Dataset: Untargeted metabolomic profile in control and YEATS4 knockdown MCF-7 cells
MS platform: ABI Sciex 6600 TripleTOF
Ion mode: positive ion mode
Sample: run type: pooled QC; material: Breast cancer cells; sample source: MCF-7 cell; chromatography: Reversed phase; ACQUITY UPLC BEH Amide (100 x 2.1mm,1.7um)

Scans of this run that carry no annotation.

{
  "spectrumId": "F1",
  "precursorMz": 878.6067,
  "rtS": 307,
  "data": [[648.606,100],[692.599,29],[650.611,21],[690.604,21],[661.602,16],[176.888,11],[646.610,11],[662.574,11],[663.584,11],[670.597,11],[90.050,5],[178.877,5],[184.906,5],[263.101,5],[329.140,5],[359.772,5],[379.156,5],[468.551,5],[502.019,5],[514.151,5],[519.304,5],[550.649,5],[579.210,5],[592.634,5],[594.651,5],[610.648,5],[611.551,5],[613.607,5]]
}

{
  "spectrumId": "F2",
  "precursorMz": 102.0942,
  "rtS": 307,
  "data": [[58.066,100],[41.039,11],[72.046,11],[42.035,7],[43.057,7],[58.915,4],[59.084,4],[70.067,4],[74.010,4],[87.067,4],[102.095,4],[44.051,3],[46.021,3],[47.962,3],[51.007,3],[53.966,3],[57.894,3],[60.946,3],[65.049,3],[65.905,3],[67.970,3],[75.037,3],[81.918,3],[82.962,3],[84.069,3],[85.076,3],[88.094,3],[89.902,3]]
}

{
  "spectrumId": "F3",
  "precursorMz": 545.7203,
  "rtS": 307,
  "data": [[176.879,100],[58.067,33],[106.080,33],[144.999,33],[178.879,33],[191.992,33],[244.799,33],[250.232,33],[355.780,33],[432.687,33],[524.058,33],[535.496,33],[544.067,33],[357.311,29],[360.162,29],[360.837,29],[361.136,29],[363.881,29],[365.191,29],[403.298,29],[408.712,29],[410.794,29],[414.806,29],[417.860,29],[420.876,29],[421.225,29],[421.436,29],[423.114,29]]
}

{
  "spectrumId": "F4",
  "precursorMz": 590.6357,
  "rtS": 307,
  "data": [[176.881,100],[452.719,97],[334.871,52],[178.877,26],[252.934,26],[350.908,26],[432.850,26],[590.631,26],[94.933,13],[96.926,13],[152.126,13],[152.854,13],[237.961,13],[263.139,13],[314.805,13],[318.792,13],[363.080,13],[390.703,13],[394.895,13],[413.228,13],[429.923,13],[436.751,13],[449.737,13],[468.858,13],[483.273,13],[498.677,13],[504.547,13],[512.687,13]]
}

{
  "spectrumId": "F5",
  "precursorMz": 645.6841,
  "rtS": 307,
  "data": [[176.886,100],[62.945,33],[108.975,33],[138.920,33],[161.818,33],[172.088,33],[210.101,33],[313.323,33],[324.782,33],[330.725,33],[334.884,33],[379.265,33],[389.925,33],[418.282,33],[434.012,33],[449.880,33],[458.707,33],[470.183,33],[472.431,33],[479.049,33],[427.057,29],[427.493,29],[428.906,29],[429.072,29],[488.837,29],[489.975,29],[491.002,29],[491.775,29]]
}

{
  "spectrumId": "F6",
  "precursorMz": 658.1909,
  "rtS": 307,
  "data": [[658.190,100],[176.881,46],[534.713,18],[628.167,18],[94.930,9],[96.926,9],[178.877,9],[254.951,9],[259.319,9],[265.193,9],[279.041,9],[436.745,9],[476.742,9],[488.819,9],[489.845,9],[529.089,9],[555.260,9],[598.144,9],[640.186,9],[646.617,9],[648.591,9],[414.777,8],[453.883,8],[470.454,8],[471.903,8],[472.303,8],[472.963,8],[473.837,8]]
}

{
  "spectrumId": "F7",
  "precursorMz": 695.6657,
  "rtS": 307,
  "data": [[176.886,100],[178.883,67],[527.794,67],[658.197,67],[217.258,33],[326.745,33],[349.407,33],[372.747,33],[398.374,33],[492.592,33],[567.838,33],[621.244,33],[651.228,33],[652.265,33],[658.381,33],[658.533,33],[678.287,33],[687.026,33],[436.742,29],[443.408,29],[443.840,29],[458.713,29],[461.127,29],[505.846,29],[506.127,29],[509.747,29],[511.348,29],[513.823,29]]
}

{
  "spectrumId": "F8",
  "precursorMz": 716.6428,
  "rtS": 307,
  "data": [[176.875,100],[592.651,100],[89.005,33],[178.885,33],[221.260,33],[350.419,33],[353.306,33],[367.418,33],[396.821,33],[397.230,33],[414.792,33],[418.984,33],[425.114,33],[436.760,33],[452.797,33],[454.731,33],[456.711,33],[496.755,33],[510.677,33],[512.652,33],[514.696,33],[530.639,33],[534.722,33],[550.682,33],[552.656,33],[554.650,33],[556.638,33],[572.896,33]]
}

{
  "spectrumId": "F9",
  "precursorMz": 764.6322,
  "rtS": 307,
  "data": [[176.879,100],[590.627,50],[178.869,25],[216.263,25],[235.114,25],[412.368,25],[436.052,25],[452.773,25],[494.921,25],[534.937,25],[568.699,25],[591.618,25],[640.688,25],[718.754,25],[522.705,21],[522.878,21],[524.074,21],[524.319,21],[525.697,21],[588.890,21],[592.158,21],[592.586,21],[593.281,21],[595.638,21],[597.701,21],[600.401,21],[601.628,21],[602.814,21]]
}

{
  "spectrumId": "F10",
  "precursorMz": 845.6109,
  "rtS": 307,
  "data": [[176.881,100],[597.632,67],[660.630,67],[178.871,33],[349.938,33],[372.315,33],[393.809,33],[410.276,33],[478.757,33],[496.483,33],[543.009,33],[582.659,33],[592.647,33],[596.623,33],[628.640,33],[629.672,33],[649.694,33],[657.487,33],[661.034,33],[667.601,33],[685.774,33],[696.511,33],[696.837,33],[719.500,33],[764.849,33],[768.000,33],[770.027,33],[825.600,33]]
}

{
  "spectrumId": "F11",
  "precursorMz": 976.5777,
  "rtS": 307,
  "data": [[728.553,100],[730.546,55],[746.583,55],[176.885,22],[490.486,22],[650.353,22],[729.540,22],[733.204,22],[748.589,22],[792.563,22],[178.879,11],[317.201,11],[329.145,11],[349.302,11],[361.310,11],[386.821,11],[608.951,11],[621.150,11],[634.814,11],[648.652,11],[690.578,11],[731.036,11],[738.541,11],[739.576,11],[772.662,11],[790.527,11],[852.356,11],[852.533,11]]
}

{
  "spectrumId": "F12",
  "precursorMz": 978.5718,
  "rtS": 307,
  "data": [[730.550,100],[748.566,75],[176.879,50],[732.599,50],[61.933,25],[207.862,25],[229.905,25],[318.193,25],[383.126,25],[407.156,25],[437.706,25],[523.113,25],[536.078,25],[538.218,25],[546.863,25],[568.474,25],[663.103,25],[675.596,25],[701.553,25],[702.599,25],[703.594,25],[728.534,25],[731.564,25],[740.547,25],[746.575,25],[750.567,25],[791.104,25],[792.598,25]]
}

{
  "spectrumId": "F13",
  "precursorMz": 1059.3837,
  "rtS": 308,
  "data": [[1059.378,100],[780.518,12],[457.844,8],[758.562,8],[781.512,8],[110.091,4],[176.883,4],[237.837,4],[240.825,4],[287.833,4],[343.203,4],[353.255,4],[382.290,4],[525.488,4],[730.546,4],[748.504,4],[752.524,4],[759.522,4],[769.661,4],[780.063,4],[782.549,4],[811.560,4],[812.509,4],[813.543,4],[857.073,4],[875.588,4],[877.685,4],[897.068,4]]
}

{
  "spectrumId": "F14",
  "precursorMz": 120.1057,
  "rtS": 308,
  "data": [[102.095,100],[58.067,94],[59.074,48],[43.020,15],[60.082,14],[120.104,5],[61.032,3],[74.097,3],[44.052,2],[45.060,2],[92.016,2],[104.858,2]]
}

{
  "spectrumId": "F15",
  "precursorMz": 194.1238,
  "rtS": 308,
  "data": [[102.093,100],[58.066,80],[107.050,80],[135.049,80],[59.073,40],[60.082,40],[148.043,40],[49.950,20],[61.087,20],[84.084,20],[87.017,20],[136.062,20],[177.085,20],[179.082,20],[186.101,20],[40.058,17],[44.051,17],[52.030,17],[55.053,17],[56.025,17],[56.922,17],[63.903,17],[64.983,17],[131.017,17],[132.050,17],[132.841,17],[132.980,17],[133.863,17]]
}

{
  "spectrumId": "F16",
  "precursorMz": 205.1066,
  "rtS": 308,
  "data": [[100.023,100],[60.082,47],[86.034,17],[146.035,17],[85.034,14],[67.044,7],[71.050,7],[73.012,7],[74.009,7],[118.068,7],[134.099,7],[146.923,7],[44.052,3],[45.060,3],[48.926,3],[56.046,3],[57.032,3],[59.900,3],[72.056,3],[116.155,3],[132.048,3],[135.049,3],[138.839,3],[144.084,3],[159.128,3],[129.074,3],[132.891,3],[136.969,3]]
}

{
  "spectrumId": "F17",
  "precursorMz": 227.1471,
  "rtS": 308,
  "data": [[84.082,100],[136.090,20],[67.025,10],[84.915,10],[95.065,10],[96.080,10],[100.022,10],[110.084,10],[118.842,10],[130.169,10],[145.004,10],[146.032,10],[187.913,10],[227.150,10],[139.920,9],[140.045,9],[142.095,9],[147.104,9],[148.118,9],[150.004,9],[151.126,9],[156.041,9],[158.919,9],[159.135,9],[160.817,9],[168.141,9],[168.831,9],[179.112,9]]
}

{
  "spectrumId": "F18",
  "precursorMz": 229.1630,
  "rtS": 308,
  "data": [[70.066,100],[142.091,100],[229.160,100],[58.068,33],[85.067,33],[118.124,33],[196.771,33],[201.996,33],[42.906,29],[48.943,29],[52.076,29],[54.001,29],[56.038,29],[60.080,29],[66.984,29],[68.050,29],[71.948,29],[78.967,29],[84.017,29],[91.970,29],[159.973,29],[167.043,29],[168.118,29],[171.821,29],[173.927,29],[179.140,29],[181.909,29],[183.097,29]]
}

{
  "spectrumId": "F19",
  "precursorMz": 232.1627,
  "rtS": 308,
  "data": [[85.033,100],[44.051,12],[59.052,12],[124.058,12],[172.970,12],[176.885,12],[191.132,12],[227.807,12],[229.258,12],[43.056,11],[47.066,11],[50.919,11],[52.005,11],[58.068,11],[60.083,11],[61.005,11],[67.054,11],[70.901,11],[71.049,11],[74.992,11],[82.063,11],[82.995,11],[84.915,11],[86.035,11],[142.023,11],[142.818,11],[142.984,11],[147.133,11]]
}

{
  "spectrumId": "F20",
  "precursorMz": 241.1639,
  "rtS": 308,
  "data": [[98.976,100],[241.163,76],[58.066,29],[196.105,15],[128.112,12],[96.929,12],[84.082,10],[94.932,8],[178.883,8],[40.961,6],[42.034,4],[70.068,4]]
}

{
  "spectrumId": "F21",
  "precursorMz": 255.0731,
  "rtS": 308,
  "data": [[110.073,100],[98.978,23],[241.167,23],[95.066,15],[156.087,15],[40.961,8],[83.064,8],[84.081,8],[93.046,8],[93.857,8],[162.045,8],[163.897,8],[176.881,8],[178.879,8],[196.095,8],[42.034,7],[44.053,7],[48.008,7],[48.994,7],[175.812,7],[177.186,7],[177.890,7],[183.858,7],[186.097,7],[186.778,7],[187.917,7],[189.047,7],[189.846,7]]
}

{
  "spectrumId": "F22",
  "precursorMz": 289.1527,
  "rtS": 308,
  "data": [[214.244,100],[252.775,100],[98.102,86],[98.985,86],[102.088,86],[177.231,86],[187.824,86],[188.005,86],[189.152,86],[190.088,86],[194.989,86],[195.163,86],[195.898,86],[199.102,86],[201.836,86],[203.226,86],[205.077,86],[206.264,86],[206.978,86],[208.026,86],[209.151,86],[217.206,86],[218.758,86],[224.942,86],[226.151,86],[235.244,86],[244.241,86],[244.945,86]]
}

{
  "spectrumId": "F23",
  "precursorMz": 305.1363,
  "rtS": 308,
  "data": [[150.060,100],[112.088,93],[110.076,59],[270.099,59],[214.106,45],[232.118,45],[244.110,45],[83.062,30],[152.074,30],[156.076,30],[199.100,30],[203.116,30],[226.113,30],[241.115,30],[243.133,30],[252.083,30],[261.146,30],[305.136,30],[94.064,15],[95.063,15],[114.063,15],[124.089,15],[134.068,15],[139.095,15],[140.070,15],[148.014,15],[175.093,15],[176.074,15]]
}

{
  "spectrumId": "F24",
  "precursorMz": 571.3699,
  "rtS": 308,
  "data": [[571.363,100],[375.827,22],[84.111,11],[89.953,11],[128.145,11],[130.981,11],[176.875,11],[220.255,11],[226.105,11],[232.109,11],[243.144,11],[250.997,11],[270.104,11],[374.804,11],[381.444,11],[385.007,11],[390.128,11],[519.692,11],[530.752,11],[377.925,9],[404.733,9],[414.148,9],[416.861,9],[422.224,9],[424.100,9],[424.436,9],[426.773,9],[427.281,9]]
}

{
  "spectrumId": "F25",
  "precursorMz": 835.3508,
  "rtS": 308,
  "data": [[835.345,100],[590.645,22],[606.678,22],[607.686,22],[88.074,11],[150.852,11],[176.875,11],[178.887,11],[265.056,11],[298.223,11],[355.099,11],[364.692,11],[443.917,11],[466.239,11],[484.711,11],[508.676,11],[550.703,11],[551.686,11],[552.693,11],[568.686,11],[571.400,11],[591.625,11],[620.667,11],[651.688,11],[675.570,11],[778.749,11],[825.060,11],[522.737,9]]
}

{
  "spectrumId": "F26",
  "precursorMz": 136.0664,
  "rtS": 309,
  "data": [[119.038,100],[91.055,51],[55.056,26],[72.080,26],[56.055,20],[77.040,20],[92.023,20],[57.058,13],[58.069,13],[65.044,13],[94.046,13],[107.048,13],[109.011,13],[59.076,7],[67.030,7],[70.044,7],[118.042,7],[41.025,6],[41.980,6],[42.943,6],[44.049,6],[49.896,6],[51.025,6],[53.997,6],[58.970,6],[61.023,6],[64.011,6],[66.076,6]]
}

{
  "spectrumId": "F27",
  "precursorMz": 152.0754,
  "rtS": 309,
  "data": [[134.063,100],[107.074,75],[63.012,50],[77.040,50],[78.034,50],[106.070,50],[42.034,25],[42.976,25],[56.048,25],[56.964,25],[59.052,25],[60.990,25],[74.026,25],[95.062,25],[98.975,25],[110.073,25],[123.069,25],[152.073,25],[40.962,21],[43.981,21],[46.979,21],[49.013,21],[53.043,21],[54.987,21],[62.014,21],[111.066,21],[111.908,21],[113.147,21]]
}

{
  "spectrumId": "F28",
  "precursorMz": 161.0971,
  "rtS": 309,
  "data": [[74.062,100],[56.050,89],[42.034,85],[71.062,56],[57.033,22],[98.063,17],[99.057,17],[70.064,14],[76.041,14],[43.019,10],[84.046,10],[102.059,10],[58.068,7],[60.049,7],[72.047,7],[82.068,7],[85.032,7],[100.045,7],[115.036,7],[42.902,3],[45.039,3],[46.029,3],[52.018,3],[59.051,3],[73.077,3],[80.030,3],[88.025,3],[93.049,3]]
}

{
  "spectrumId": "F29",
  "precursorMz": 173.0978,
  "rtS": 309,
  "data": [[70.067,100],[55.054,7],[116.073,7],[173.100,7],[56.058,3],[72.937,3],[76.023,3],[98.057,3],[127.864,3],[128.050,3],[154.146,3],[40.921,3],[67.055,3],[67.933,3],[68.049,3],[69.044,3],[71.061,3],[74.065,3],[78.936,3],[111.031,3],[111.884,3],[112.030,3],[112.922,3],[114.056,3],[117.062,3],[121.006,3],[123.167,3],[129.863,3]]
}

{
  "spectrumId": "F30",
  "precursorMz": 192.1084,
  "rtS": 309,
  "data": [[146.101,100],[147.109,71],[177.087,19],[117.062,9],[119.078,9],[132.087,9],[148.116,9],[164.111,9],[174.090,9],[43.019,8],[64.966,8],[70.935,8],[72.021,8],[74.900,8],[76.022,8],[79.085,8],[81.093,8],[82.885,8],[123.137,8],[127.848,8],[129.931,8],[130.996,8],[131.150,8],[133.059,8],[135.857,8],[136.888,8],[139.070,8],[144.082,8]]
}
